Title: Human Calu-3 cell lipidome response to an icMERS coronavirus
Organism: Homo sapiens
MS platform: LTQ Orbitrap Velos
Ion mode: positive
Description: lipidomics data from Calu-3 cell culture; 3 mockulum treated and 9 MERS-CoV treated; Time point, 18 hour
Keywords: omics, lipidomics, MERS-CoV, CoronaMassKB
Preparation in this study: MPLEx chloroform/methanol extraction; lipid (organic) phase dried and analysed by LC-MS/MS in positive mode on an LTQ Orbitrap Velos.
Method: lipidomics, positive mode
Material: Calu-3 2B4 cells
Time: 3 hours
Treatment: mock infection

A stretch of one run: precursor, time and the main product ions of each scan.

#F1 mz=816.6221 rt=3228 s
184.0734 100
631.5644 13
718.4857 12
605.5532 9

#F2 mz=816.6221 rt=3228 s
631.6301 100
605.5973 34
675.5342 14
758.6191 11
757.6240 9
718.5206 9
630.8071 8
183.9589 7
629.7134 4

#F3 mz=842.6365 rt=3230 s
657.7516 100
184.0108 35
784.7181 29
656.6701 17
783.6231 13
655.6434 10
824.7844 4

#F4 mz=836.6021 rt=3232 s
651.5713 100
183.9925 44
184.9998 13
749.6848 4
754.6535 4

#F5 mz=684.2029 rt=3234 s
341.0180 100
359.0289 72
355.0704 52
221.0847 47
149.0450 32
225.0434 28
285.0099 22
281.0514 20
429.0888 19
400.9852 18
239.0954 14
299.0621 13
266.9992 12
147.0658 10
207.0326 9
522.5250 6
223.0642 6
475.0031 5
324.9866 4
418.9948 4
167.0555 4

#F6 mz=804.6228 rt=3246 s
605.6666 100
746.6865 26
649.6392 23
745.6234 19

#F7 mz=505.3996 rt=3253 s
487.4777 100
496.7646 28
417.1629 15
488.3958 15
282.0658 14
283.1327 11
447.3992 11
445.3523 10
281.0636 9
499.4146 8
489.0110 8
221.0539 7
460.3891 7
469.4767 7
439.6673 6
431.4048 6
264.3111 6
223.0740 6
461.1875 6
420.4611 6
108.9259 5
489.7939 5
323.3515 5
448.4921 5
418.2888 5
350.3798 5
349.2557 5
299.0276 5
245.1387 5
416.1559 4
449.4470 4
141.1093 4
446.4383 4
470.4817 4
301.1750 4
155.0028 4

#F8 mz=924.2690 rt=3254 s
355.0701 100
341.0178 34
359.0279 27
281.0521 26
299.0620 23
285.0096 22
223.0647 14
149.0453 12
267.0000 11
429.0872 10
225.0412 7
221.0824 6
510.0630 4
524.8032 4
701.9928 4
739.2486 4
276.9754 4
353.0867 4
194.1239 4
117.0391 4
348.8380 4
121.1451 4

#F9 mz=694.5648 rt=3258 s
184.0734 100
185.0769 26
186.0777 10

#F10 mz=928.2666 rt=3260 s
357.0675 100
356.0704 60
355.0685 55
343.0182 50
341.0186 41
358.0710 34
472.0485 29
562.8621 29
686.5299 29
136.9595 29
450.3331 28
129.9597 28
116.0613 28
354.3365 28
913.8569 26
340.9885 23

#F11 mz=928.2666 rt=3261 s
893.0949 100
431.1554 29
357.0309 18
432.0781 15
433.1299 15
429.1384 15
430.1736 12
356.0526 10
355.1191 9
358.1611 8
448.1016 7
371.1837 6
372.2514 6
447.1834 5
373.1779 4
877.2700 4
655.0797 4
359.1361 4
445.2342 4
891.2064 3
343.0325 3
341.1442 3
506.2617 3
505.1882 3

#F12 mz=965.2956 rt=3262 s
781.7503 100
947.9318 99
946.8331 91
886.0007 87
929.7603 79
907.7101 54
617.5627 53
883.6872 52
892.5829 52
906.9170 51
635.7394 49
579.5012 43
702.6318 43
769.7575 41
496.5369 40
890.6992 39
782.6267 38
327.2903 35
383.1864 34
806.8791 33
628.7258 31
938.8599 31
948.5819 31
491.3137 30
834.9290 30
707.5890 29
878.4789 29
612.8065 28
706.0846 28
429.0251 28
528.4461 27
648.7184 26
851.7495 26
888.9792 25
933.8416 24
521.5267 24

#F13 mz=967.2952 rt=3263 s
948.9017 100
784.6270 91
780.8586 62
932.0924 55
624.6058 50
781.7587 46
606.0003 46
488.4741 36
933.2125 30
889.0092 29
924.0753 28
959.3384 28
950.0280 26
355.2707 24
613.6913 23
805.4045 23
446.3573 22
707.8777 22
359.1745 21
756.9462 20
608.5893 19
684.1185 19
923.4044 19
615.1204 19
634.7262 18
289.3008 18
711.1525 17
222.1477 17
603.7020 17
384.2597 16
313.2853 16
770.6557 16
773.6918 16
662.7045 16
580.1846 15
658.5929 15

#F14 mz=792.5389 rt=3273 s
651.6356 100
184.0371 27
607.7004 12
606.7192 6

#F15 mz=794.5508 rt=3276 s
184.0364 100
735.6075 67
185.0135 16
611.6109 12
653.6539 11
652.6801 7

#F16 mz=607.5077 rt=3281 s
279.2744 100
551.3871 26
589.5705 23
265.2330 11
266.2524 8
309.2558 7
267.2411 6
261.2556 5
277.2761 4
311.2046 3
322.3947 3
495.4321 3
134.9917 3

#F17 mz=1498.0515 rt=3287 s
766.6401 100
732.7581 69
782.7390 18
716.7892 18
792.8055 15
746.7151 13
1439.0947 11
780.7534 10
808.7261 9
915.7372 9
806.7936 7
706.8422 7
794.8294 6
793.7285 6
719.9521 5
950.9965 5
1315.3922 5
889.8602 4
718.8029 4
767.7502 4
732.0564 4
717.5521 4
749.6549 4
890.8052 3
690.7909 3
781.8281 3
715.0613 3

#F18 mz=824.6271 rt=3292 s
639.6852 100
766.7702 70
625.6405 50
765.7300 31
183.9813 31
742.6616 12
723.6688 10
806.5311 9
185.0403 8
262.0927 7
807.4922 6
771.3062 5
726.8002 4
464.5325 4
815.7086 4
186.0728 3
781.8759 3
641.6910 3

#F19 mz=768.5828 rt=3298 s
184.0327 100
709.6026 24
185.0081 21
527.4130 7
627.6356 6
526.5037 4
185.9969 4
585.6056 4
528.4065 3

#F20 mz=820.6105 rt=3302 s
184.0152 100
185.0228 25
186.0433 10
761.6203 7
738.6308 3

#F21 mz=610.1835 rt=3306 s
355.0703 100
285.0098 93
221.0845 74
281.0514 52
149.0449 50
266.9991 49
400.9849 46
299.0619 36
239.0952 23
344.9767 16
147.0658 14
418.9954 14
326.9660 12
415.0367 8
225.0433 7
167.0553 6
341.0169 4
447.4191 4
268.9781 3
207.0330 3
339.0373 3
95.0853 3

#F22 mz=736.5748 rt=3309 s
183.9719 100
184.9673 28
378.2319 11
185.9520 10

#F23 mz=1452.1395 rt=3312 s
718.7183 100
734.6674 68
748.7094 13
732.7288 12
717.9048 9
917.7783 8
735.6691 5
1393.1737 5
901.7783 4
716.6783 4

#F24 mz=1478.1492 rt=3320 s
718.6772 100
760.6672 72
719.6837 48
761.6959 39
744.6826 22
774.7329 14
734.6980 13
745.7230 13
732.6586 11
943.7063 10
775.7622 8
735.6829 8
1420.2085 7
733.7019 6
944.7866 5
1419.2244 4

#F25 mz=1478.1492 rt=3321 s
718.6539 100
760.6808 73
744.7053 26
734.6423 18
774.6847 16
732.6953 11
943.7406 11
1419.2511 7
717.8185 6
761.6918 4
743.7454 4
735.6676 4
748.6427 3
716.6748 3
742.6923 3

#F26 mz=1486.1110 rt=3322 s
768.7192 100
718.7976 94
742.5756 36
744.6697 21
732.7805 17
951.6984 16
758.6564 13
901.7239 13
1427.1575 12
782.6044 11
717.4833 6
599.3259 5
769.8085 5
783.2112 4

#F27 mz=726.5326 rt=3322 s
365.2809 100
364.2991 84
366.2739 43
708.5940 30
362.3062 30
361.2988 21
363.3098 18
707.6141 17

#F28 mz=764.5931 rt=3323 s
184.0734 100
185.0770 43
186.0777 42
187.0813 10
124.9998 9
127.0041 3

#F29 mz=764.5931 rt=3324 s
184.0164 100
184.9970 46
185.9946 40
705.5995 11
186.9963 11

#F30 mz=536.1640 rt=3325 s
281.0513 100
299.0620 67
415.0371 51
149.0449 46
344.9768 16
341.0179 15
147.0657 15
221.0845 13
326.9661 12
359.0288 11
223.0639 10
167.0555 6
239.0952 4
